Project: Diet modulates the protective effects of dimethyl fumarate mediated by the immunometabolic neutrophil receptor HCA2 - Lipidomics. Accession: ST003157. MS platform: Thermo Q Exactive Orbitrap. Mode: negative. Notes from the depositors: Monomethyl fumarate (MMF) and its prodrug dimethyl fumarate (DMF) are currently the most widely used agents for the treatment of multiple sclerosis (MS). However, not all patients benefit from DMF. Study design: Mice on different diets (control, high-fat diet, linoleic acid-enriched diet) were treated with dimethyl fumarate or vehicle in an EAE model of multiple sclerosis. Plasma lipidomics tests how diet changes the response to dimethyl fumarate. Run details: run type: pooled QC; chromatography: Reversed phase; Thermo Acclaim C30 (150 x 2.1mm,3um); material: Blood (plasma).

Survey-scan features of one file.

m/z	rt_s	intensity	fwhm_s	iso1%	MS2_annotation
1836.103	644	4.7e5	19	88
790.541	647	1.6e6	13	48	PE 40:6, C45H78NO8P [M-H]-
827.628	647	5.3e5	14	53
2373.733	647	3.9e5	14	179
1614.168	651	4.9e6	13	97
1682.157	651	1.9e6	17	88
800.546	651	1.6e6	17	51
1750.145	651	9.5e5	19	103
2423.751	651	8.8e5	14	171
2491.737	651	7.0e5	14	151
854.593	654	2.0e8	17	53	PC 38:4, C46H84NO8P [M+HCOO]-
794.572	654	1.9e7	17	49
1664.185	654	1.3e7	14	106
1732.171	654	4.9e6	17	102
880.607	654	2.7e6	23	56	PC 40:5, C48H86NO8P [M+HCOO]-
868.607	654	2.2e6	17	57	PC 38:4, C46H84NO8P [M+CH3COO]-
2473.764	654	1.9e6	14	152
2541.750	654	1.3e6	17	151
844.565	654	1.1e6	20	58
2609.737	654	7.4e5	13	147
2449.765	654	5.1e5	14	178
871.580	654	5.0e5	23	-
2517.753	654	4.0e5	17	139
922.580	657	1.2e7	20	53
1800.158	657	2.2e6	20	103
1868.144	657	1.0e6	13	103
832.552	657	8.7e5	13	48
1452.858	657	5.7e5	13	70
936.597	657	4.8e5	17	52
990.568	661	3.9e6	20	51
1058.555	661	1.7e6	16	-
748.530	661	8.6e5	13	50
1697.160	661	7.5e5	10	122
1936.131	661	5.1e5	13	110
912.552	661	4.5e5	13	-
887.566	663	1.6e7	12	52	PI 38:3, C47H85O13P [M-H]-
955.554	663	1.7e6	12	54	C48H85NaO15P-
716.524	663	1.3e6	16	37
1776.158	663	5.6e5	30	104
1766.146	663	5.2e5	10	-
1640.184	667	4.2e6	16	98
1708.172	667	1.2e6	33	111
1673.160	667	9.5e5	10	118
2494.753	667	9.0e5	19	83
853.646	667	8.9e5	16	-
2562.738	667	4.7e5	13	106
2426.770	670	1.2e6	13	91
1590.170	670	7.7e5	16	92
830.700	670	7.5e5	15	50
771.518	670	5.5e5	13	49
830.594	674	3.2e8	19	50	PC 36:2, C44H84NO8P [M+HCOO]-
770.571	674	3.5e7	19	47
1616.184	674	3.0e7	16	100
1684.173	674	7.3e6	22	101
2401.767	674	4.8e6	22	151
844.607	674	3.3e6	19	50	PC 36:2, C44H84NO8P [M+CH3COO]-
2469.753	674	2.3e6	19	167
820.564	674	1.7e6	22	41
912.594	674	5.8e5	22	-	C47H88NNaO12P-
847.583	674	5.8e5	24	49
976.526	674	5.6e5	15	51
1606.155	674	5.1e5	25	92
874.617	674	4.6e5	15	54
1630.199	674	4.5e5	13	97
898.580	677	1.3e7	27	53	C46H86NNaO12P-
2537.737	677	1.1e6	18	141
742.539	677	5.8e5	22	66
766.541	680	1.3e7	15	50
1752.159	680	2.5e6	25	105
1552.133	680	1.6e6	11	101
2605.727	680	5.3e5	25	142
1820.146	682	1.3e6	21	102
834.528	682	1.1e6	14	51
834.566	682	5.8e5	14	44
1620.108	682	5.6e5	12	114
1689.107	682	4.1e5	9	51
966.569	685	4.4e6	22	53
863.566	685	2.7e6	14	53	PI 36:1, C45H85O13P [M-H]-
1466.874	685	6.4e5	11	78
1888.133	685	6.4e5	20	110
902.518	685	4.3e5	14	58
1034.557	689	2.4e6	21	53
1102.544	689	1.4e6	21	54
956.541	689	4.1e5	18	50
808.553	691	1.1e6	15	51
1170.532	691	8.7e5	18	61
1238.518	691	5.5e5	18	52
1498.903	693	4.7e5	12	80
878.517	698	6.6e5	15	45
946.505	698	4.8e5	15	49
742.542	700	7.7e6	15	45
810.530	700	1.3e6	15	48
840.615	700	8.2e5	21	54
750.547	700	5.5e5	12	49
866.630	702	5.3e5	16	51
906.626	702	4.0e5	16	56
880.610	705	2.3e7	16	54
948.597	705	3.2e6	19	55
1016.585	705	1.7e6	19	56
1084.573	705	1.0e6	19	57
